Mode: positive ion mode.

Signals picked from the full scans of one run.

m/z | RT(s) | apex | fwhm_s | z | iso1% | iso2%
110.979 | 248 | 1.5e1 | 21 | - | - | -
195.993 | 248 | 4.1e0 | 8 | - | - | -
158.005 | 249 | 2.9e1 | 11 | - | - | -
355.124 | 249 | 2.3e1 | 8 | - | - | -
281.051 | 249 | 1.5e1 | 7 | - | - | -
187.985 | 249 | 1.1e1 | 11 | - | - | -
403.750 | 250 | 1.0e1 | 16 | - | - | -
382.841 | 251 | 1.4e1 | 23 | - | - | -
223.991 | 251 | 1.0e1 | 6 | - | - | -
112.519 | 252 | 2.2e1 | 6 | - | - | -
103.964 | 252 | 1.6e1 | 13 | - | - | -
287.852 | 252 | 1.4e1 | 16 | - | - | -
109.515 | 252 | 8.1e0 | 14 | - | - | -
184.924 | 253 | 1.3e1 | 5 | - | - | -
699.092 | 254 | 1.7e1 | 5 | - | - | -
666.243 | 254 | 1.6e1 | 7 | - | - | -
459.811 | 254 | 1.4e1 | 16 | - | - | -
250.866 | 255 | 1.5e1 | 6 | - | - | -
161.980 | 255 | 1.0e1 | 5 | - | - | -
121.955 | 255 | 6.1e0 | 9 | - | - | -
289.850 | 256 | 1.9e1 | 7 | - | - | -
195.916 | 256 | 8.1e0 | 7 | - | - | -
287.842 | 257 | 2.2e1 | 9 | - | - | -
258.860 | 257 | 2.1e1 | 9 | - | - | -
119.961 | 257 | 1.8e1 | 14 | - | - | -
130.972 | 257 | 1.6e1 | 5 | - | - | -
113.939 | 257 | 1.3e1 | 8 | - | - | -
273.884 | 257 | 1.0e1 | 5 | - | - | -
178.995 | 258 | 2.8e1 | 17 | - | - | -
127.042 | 258 | 1.3e1 | 7 | - | - | -
255.856 | 258 | 1.1e1 | 9 | - | - | -
112.959 | 258 | 7.2e0 | 5 | - | - | -
187.928 | 259 | 1.9e1 | 7 | - | - | -
124.961 | 259 | 1.7e1 | 12 | - | - | -
102.011 | 259 | 1.6e1 | 8 | - | - | -
223.990 | 259 | 1.2e1 | 7 | - | - | -
347.885 | 259 | 8.0e0 | 11 | - | - | -
126.968 | 260 | 2.0e1 | 10 | - | - | -
155.978 | 260 | 1.7e1 | 5 | - | - | -
128.953 | 262 | 2.7e1 | 11 | - | - | -
108.961 | 262 | 2.4e1 | 9 | - | - | -
102.508 | 263 | 2.0e1 | 4 | - | - | -
1031.082 | 266 | 3.0e1 | 5 | - | - | -
132.046 | 266 | 2.3e1 | 4 | - | - | -
1139.968 | 266 | 2.2e1 | 4 | - | - | -
128.049 | 266 | 2.2e1 | 5 | - | - | -
610.927 | 266 | 1.7e1 | 4 | - | - | -
127.039 | 266 | 1.2e1 | 9 | - | - | -
189.051 | 267 | 2.6e1 | 6 | - | - | -
504.004 | 267 | 2.2e1 | 8 | - | - | -
185.073 | 267 | 2.0e1 | 6 | - | - | -
186.081 | 268 | 2.1e1 | 7 | - | - | -
156.941 | 269 | 1.6e1 | 7 | - | - | -
119.959 | 271 | 1.8e1 | 6 | - | - | -
187.092 | 271 | 1.2e1 | 7 | - | - | -
102.016 | 271 | 1.0e1 | 5 | - | - | -
124.963 | 273 | 2.4e1 | 19 | - | - | -
116.974 | 274 | 1.7e1 | 18 | - | - | -
128.957 | 275 | 2.9e1 | 12 | - | - | -
382.839 | 275 | 1.5e1 | 8 | - | - | -
286.858 | 275 | 1.4e1 | 7 | - | - | -
283.858 | 275 | 1.1e1 | 8 | - | - | -
133.977 | 276 | 3.1e1 | 16 | - | - | -
110.975 | 276 | 2.0e1 | 10 | - | - | -
181.929 | 276 | 1.5e1 | 7 | - | - | -
155.975 | 276 | 1.4e1 | 18 | - | - | -
189.924 | 276 | 9.1e0 | 12 | - | - | -
165.990 | 276 | 8.8e0 | 6 | - | - | -
119.963 | 277 | 2.0e1 | 14 | - | - | -
267.897 | 279 | 3.0e1 | 8 | - | - | -
158.002 | 279 | 2.7e1 | 12 | - | - | -
447.778 | 279 | 1.1e1 | 9 | - | - | -
161.975 | 279 | 1.0e1 | 16 | - | - | -
304.867 | 280 | 2.2e1 | 13 | - | - | -
185.992 | 280 | 1.5e1 | 15 | - | - | -
401.760 | 280 | 1.5e1 | 14 | - | - | -
236.942 | 280 | 1.0e1 | 11 | - | - | -
448.777 | 280 | 8.1e0 | 7 | - | - | -
579.027 | 280 | 6.3e0 | 7 | - | - | -
314.908 | 280 | 6.1e0 | 6 | - | - | -
142.996 | 281 | 2.9e1 | 13 | - | - | -
113.016 | 281 | 2.2e1 | 20 | - | - | -
110.983 | 281 | 1.9e1 | 8 | - | - | -
144.969 | 281 | 1.6e1 | 11 | - | - | -
297.865 | 282 | 1.2e1 | 9 | - | - | -
611.169 | 282 | 6.1e0 | 8 | - | - | -
190.921 | 282 | 5.1e0 | 10 | - | - | -
147.951 | 283 | 2.1e1 | 14 | - | - | -
187.926 | 283 | 1.8e1 | 10 | - | - | -
440.776 | 283 | 9.2e0 | 10 | - | - | -
179.998 | 283 | 7.1e0 | 14 | - | - | -
356.128 | 283 | 4.1e0 | 6 | - | - | -
153.960 | 284 | 2.1e1 | 17 | - | - | -
110.953 | 284 | 1.5e1 | 13 | - | - | -
347.908 | 284 | 8.1e0 | 13 | - | - | -
313.909 | 286 | 1.9e1 | 11 | - | - | -
211.437 | 286 | 1.0e1 | 9 | - | - | -
178.993 | 287 | 2.9e1 | 20 | - | - | -
153.964 | 287 | 2.0e1 | 21 | - | - | -
112.519 | 288 | 2.0e1 | 6 | - | - | -
